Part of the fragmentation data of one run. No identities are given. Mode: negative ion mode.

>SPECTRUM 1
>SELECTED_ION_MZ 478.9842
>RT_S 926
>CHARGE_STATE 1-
Product m/z  INTENSITY
59.013  91
92.928  2
141.017  34
188.986  24
232.975  100
239.182  1

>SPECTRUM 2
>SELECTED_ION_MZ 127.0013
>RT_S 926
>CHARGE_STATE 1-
Product m/z  INTENSITY
59.013  100
99.006  1
127.002  1

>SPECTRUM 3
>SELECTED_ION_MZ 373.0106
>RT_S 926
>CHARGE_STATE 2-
Product m/z  INTENSITY
59.013  58
127.001  100
141.017  72
164.941  6
208.931  8

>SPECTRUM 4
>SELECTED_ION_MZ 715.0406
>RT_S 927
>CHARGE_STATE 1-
Product m/z  INTENSITY
59.013  14
141.017  100
223.020  6

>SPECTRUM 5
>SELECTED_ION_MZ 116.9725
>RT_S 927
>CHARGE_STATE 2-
Product m/z  INTENSITY
54.376  1
55.112  2
59.013  100
66.875  2
73.029  10
97.922  2
116.973  10

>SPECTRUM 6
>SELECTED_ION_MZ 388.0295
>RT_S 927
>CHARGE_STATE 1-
Product m/z  INTENSITY
59.013  79
60.017  17
141.017  100
142.020  60

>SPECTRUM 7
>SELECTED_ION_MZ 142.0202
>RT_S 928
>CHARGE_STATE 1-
Product m/z  INTENSITY
59.013  100
60.017  100
91.634  1
142.019  2

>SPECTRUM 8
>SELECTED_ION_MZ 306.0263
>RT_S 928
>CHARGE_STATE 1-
Product m/z  INTENSITY
59.013  100
60.017  33
141.017  41
142.020  39

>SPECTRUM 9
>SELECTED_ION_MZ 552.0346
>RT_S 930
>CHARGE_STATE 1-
Product m/z  INTENSITY
59.013  28
60.017  5
141.017  100
142.020  40
223.020  2
224.023  1

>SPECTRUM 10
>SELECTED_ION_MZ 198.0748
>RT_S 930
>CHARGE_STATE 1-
Product m/z  INTENSITY
59.013  3
116.072  100

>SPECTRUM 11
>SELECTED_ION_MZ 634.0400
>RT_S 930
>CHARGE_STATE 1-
Product m/z  INTENSITY
59.013  23
60.017  3
141.017  100
142.020  33
223.020  3
224.024  2

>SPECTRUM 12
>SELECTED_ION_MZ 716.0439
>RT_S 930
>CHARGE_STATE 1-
Product m/z  INTENSITY
59.013  16
60.017  2
141.017  100
142.020  28
223.020  5
224.024  3

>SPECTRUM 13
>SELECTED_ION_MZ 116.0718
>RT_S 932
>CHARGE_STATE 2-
Product m/z  INTENSITY
116.072  100

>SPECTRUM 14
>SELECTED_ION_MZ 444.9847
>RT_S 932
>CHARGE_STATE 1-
Product m/z  INTENSITY
59.013  8
116.072  5
116.973  100
117.075  4
141.017  16
198.075  2
199.078  3

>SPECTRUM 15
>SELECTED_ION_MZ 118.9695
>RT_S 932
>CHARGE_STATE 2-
Product m/z  INTENSITY
50.228  2
54.544  1
56.503  2
57.961  2
59.013  100
59.441  2
59.706  1
61.714  2
71.013  2
75.629  2
76.959  2
76.970  12
94.980  2
101.006  3
107.051  2
114.409  2
118.969  17
122.309  2
125.602  2
129.894  2
137.555  2

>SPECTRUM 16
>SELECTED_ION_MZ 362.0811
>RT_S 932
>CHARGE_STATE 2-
Product m/z  INTENSITY
59.013  12
116.072  100
141.017  7
198.075  19

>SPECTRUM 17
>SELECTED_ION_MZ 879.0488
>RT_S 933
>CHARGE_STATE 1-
Product m/z  INTENSITY
141.017  100
223.020  12
305.023  4

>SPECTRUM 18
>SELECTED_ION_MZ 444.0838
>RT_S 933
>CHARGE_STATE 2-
Product m/z  INTENSITY
59.013  18
116.072  100
116.973  2
141.017  28
198.075  58

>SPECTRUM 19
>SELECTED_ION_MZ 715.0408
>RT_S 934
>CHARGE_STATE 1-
Product m/z  INTENSITY
59.013  14
141.017  100
223.020  6

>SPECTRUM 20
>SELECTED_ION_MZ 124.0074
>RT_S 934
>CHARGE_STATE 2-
Product m/z  INTENSITY
64.970  1
79.957  35
80.965  1
106.981  1
124.007  100

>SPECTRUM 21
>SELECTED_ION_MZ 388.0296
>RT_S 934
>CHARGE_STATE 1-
Product m/z  INTENSITY
59.013  80
60.017  20
141.017  100
142.020  65

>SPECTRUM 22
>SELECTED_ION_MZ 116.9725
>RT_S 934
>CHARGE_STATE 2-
Product m/z  INTENSITY
59.013  100
59.056  1
65.083  2
65.504  1
69.251  2
69.473  2
73.029  13
89.351  2
89.472  2
108.472  2
116.972  12
119.439  2

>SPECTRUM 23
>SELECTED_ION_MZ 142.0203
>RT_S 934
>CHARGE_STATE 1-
Product m/z  INTENSITY
59.013  100
60.017  96
142.020  1

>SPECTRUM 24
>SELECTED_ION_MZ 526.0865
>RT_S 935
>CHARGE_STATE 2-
Product m/z  INTENSITY
59.013  23
116.072  100
116.973  1
141.017  52
198.075  91

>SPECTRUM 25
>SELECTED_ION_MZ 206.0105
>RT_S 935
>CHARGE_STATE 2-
Product m/z  INTENSITY
79.957  4
124.007  100

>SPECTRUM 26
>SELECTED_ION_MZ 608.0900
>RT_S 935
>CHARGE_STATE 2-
Product m/z  INTENSITY
59.013  17
116.072  58
116.973  3
141.017  66
198.075  100
223.020  1

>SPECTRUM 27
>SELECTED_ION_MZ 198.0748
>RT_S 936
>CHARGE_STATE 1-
Product m/z  INTENSITY
59.013  3
116.072  100

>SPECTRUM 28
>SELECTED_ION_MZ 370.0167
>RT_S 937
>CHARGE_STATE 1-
Product m/z  INTENSITY
59.013  2
79.957  2
124.007  100
206.011  3

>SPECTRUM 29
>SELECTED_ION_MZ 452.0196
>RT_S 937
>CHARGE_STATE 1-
Product m/z  INTENSITY
59.013  3
79.957  2
124.007  100
141.017  5
206.011  12

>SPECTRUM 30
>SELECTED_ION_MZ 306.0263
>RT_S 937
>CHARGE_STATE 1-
Product m/z  INTENSITY
59.013  100
60.017  34
141.017  43
142.020  40

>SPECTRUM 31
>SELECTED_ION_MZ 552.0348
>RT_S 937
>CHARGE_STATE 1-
Product m/z  INTENSITY
59.013  27
60.017  4
141.017  100
142.020  40
223.020  2
224.024  1

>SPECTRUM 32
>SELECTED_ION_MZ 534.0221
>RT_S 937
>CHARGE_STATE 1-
Product m/z  INTENSITY
59.013  5
79.957  1
124.007  100
141.017  10
206.011  20

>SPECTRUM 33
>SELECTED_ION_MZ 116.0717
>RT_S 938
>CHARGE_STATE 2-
Product m/z  INTENSITY
86.973  1
116.072  100

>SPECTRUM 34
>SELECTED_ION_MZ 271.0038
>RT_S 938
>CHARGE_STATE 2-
Product m/z  INTENSITY
79.957  3
124.007  100

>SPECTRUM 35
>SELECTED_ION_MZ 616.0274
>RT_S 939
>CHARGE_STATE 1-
Product m/z  INTENSITY
59.013  6
79.957  2
124.007  100
141.017  22
206.011  41

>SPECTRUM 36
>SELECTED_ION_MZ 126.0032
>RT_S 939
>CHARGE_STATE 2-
Product m/z  INTENSITY
66.966  1
81.953  34
81.961  4
82.961  1
108.977  1
126.003  100

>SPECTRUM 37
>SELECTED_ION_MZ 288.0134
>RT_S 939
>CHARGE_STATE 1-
Product m/z  INTENSITY
79.957  3
124.007  100
206.011  1

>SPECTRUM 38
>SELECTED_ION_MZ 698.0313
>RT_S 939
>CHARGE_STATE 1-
Product m/z  INTENSITY
59.013  7
79.957  1
124.007  100
141.017  31
206.011  54

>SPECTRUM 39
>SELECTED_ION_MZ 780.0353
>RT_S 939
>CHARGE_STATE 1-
Product m/z  INTENSITY
59.013  8
79.957  2
124.007  100
141.017  49
206.011  81
223.020  2
288.013  2

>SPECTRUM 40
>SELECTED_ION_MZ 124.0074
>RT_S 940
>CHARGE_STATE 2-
Product m/z  INTENSITY
64.970  1
79.957  35
80.965  1
106.981  1
124.007  100

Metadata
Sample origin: Mus musculus
MS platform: Thermo Exactive Plus Orbitrap
Preparation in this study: BMDMs stimulated 9 h, harvested in cold saline; three-phase chloroform/methanol/water extraction, aqueous phase dried; HILIC amide column, Q Exactive Orbitrap, positive and negative mode, data-dependent MS2.
Sample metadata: treatment: medium control (no LPS, complete medium); method: HILIC, negative mode; genotype: wild type; time: 9 h; material: bone marrow-derived macrophages
Data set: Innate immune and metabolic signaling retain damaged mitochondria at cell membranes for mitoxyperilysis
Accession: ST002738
